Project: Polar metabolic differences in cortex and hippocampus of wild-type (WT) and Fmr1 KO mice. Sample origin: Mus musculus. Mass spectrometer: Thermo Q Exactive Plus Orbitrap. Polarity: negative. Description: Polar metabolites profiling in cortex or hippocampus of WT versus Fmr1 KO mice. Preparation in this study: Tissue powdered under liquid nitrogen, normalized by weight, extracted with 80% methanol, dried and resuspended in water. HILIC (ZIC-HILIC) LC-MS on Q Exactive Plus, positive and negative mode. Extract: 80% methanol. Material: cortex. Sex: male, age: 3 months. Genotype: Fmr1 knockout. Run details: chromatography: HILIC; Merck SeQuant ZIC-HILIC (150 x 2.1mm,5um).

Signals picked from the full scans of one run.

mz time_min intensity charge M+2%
181.071 7.71 1.4e6 1 -
142.998 7.71 7.8e5 - -
360.087 7.71 6.3e5 1 2
378.098 7.76 1.2e6 1 2
89.023 7.78 7.7e6 - -
112.050 7.78 7.9e5 - -
189.087 7.81 5.0e5 1 -
664.118 7.81 5.9e6 1 6
290.088 7.81 8.7e5 1 -
498.164 7.81 4.9e5 1 -
217.048 7.83 6.0e5 1 33
617.205 7.85 1.0e6 1 7
331.555 7.85 6.5e5 - -
111.008 7.85 5.7e5 - -
78.958 7.85 4.2e5 - -
88.039 7.88 4.2e6 - -
106.040 7.88 5.6e5 - -
308.099 7.88 1.6e7 1 2
89.023 7.90 8.5e6 - -
226.996 7.90 7.2e6 1 34
118.050 7.90 1.2e6 - -
99.007 7.90 1.0e6 - -
197.807 7.90 9.8e5 - -
195.810 7.90 7.4e5 - -
145.013 7.90 5.8e5 1 -
270.946 7.90 5.4e5 1 101
80.915 7.90 4.2e5 - -
226.012 7.93 7.5e5 - -
102.055 7.93 7.3e5 - -
199.804 7.93 4.8e5 - -
275.054 7.93 6.2e5 1 35
185.012 7.95 4.8e5 - -
655.163 7.95 1.6e6 1 -
76.969 7.97 7.1e5 - -
242.080 8.00 2.2e6 1 2
292.072 8.00 1.2e6 - -
382.551 8.00 9.0e5 2 -
160.841 8.00 4.8e5 - -
162.838 8.00 4.3e5 - -
294.069 8.00 4.1e5 - -
88.039 8.02 1.9e7 - -
171.005 8.02 6.2e6 - -
93.033 8.02 1.3e6 - -
106.040 8.02 6.8e5 - -
263.071 8.02 4.4e5 1 -
78.958 8.04 8.4e5 - -
766.109 8.04 6.0e5 1 -
318.096 8.05 2.1e6 1 -
603.159 8.05 1.7e6 1 5
346.056 8.07 8.0e7 1 -
88.039 8.07 3.8e7 - -
693.119 8.07 4.0e6 1 6
256.095 8.07 2.0e6 1 2
197.021 8.07 1.6e6 - -
663.106 8.07 6.1e5 - -
134.046 8.09 6.0e5 - -
166.038 8.09 4.0e5 - -
348.060 8.10 1.4e6 1 -
154.061 8.12 2.0e6 1 -
387.165 8.14 5.6e6 1 2
540.054 8.14 3.6e6 - -
127.050 8.14 5.6e5 - -
346.039 8.14 5.6e5 - -
424.033 8.14 5.6e5 - -
93.033 8.16 1.2e6 - -
662.103 8.19 2.2e6 - -
208.985 8.19 1.7e6 1 30
477.126 8.19 5.8e5 - -
346.034 8.19 5.5e5 - -
608.195 8.19 5.7e5 1 -
130.061 8.21 2.2e7 1 -
142.998 8.21 4.7e6 1 1
89.042 8.21 2.3e6 1 -
165.040 8.21 1.8e6 1 -
793.173 8.21 1.2e6 1 -
261.132 8.21 9.4e5 1 -
283.114 8.21 8.3e5 1 -
88.042 8.21 4.9e5 - -
88.036 8.21 4.2e5 - -
94.979 8.23 2.1e6 - -
129.018 8.23 9.7e5 - -
202.071 8.23 5.7e5 1 -
231.098 8.23 4.6e5 - -
88.039 8.26 6.6e7 - -
173.008 8.26 2.6e6 - -
93.033 8.26 1.4e6 - -
157.122 8.26 1.3e6 - -
181.028 8.26 7.2e5 - -
106.040 8.26 6.6e5 - -
147.029 8.26 6.3e5 - -
541.058 8.26 6.1e5 - -
302.100 8.26 4.0e5 - -
218.067 8.28 1.7e6 1 -
89.042 8.30 1.9e6 - -
129.018 8.30 1.1e6 - -
145.067 8.30 5.2e5 - -
257.078 8.30 4.0e5 1 -
319.078 8.31 6.9e5 1 6
112.050 8.33 5.9e6 1 -
195.050 8.33 3.3e6 - -
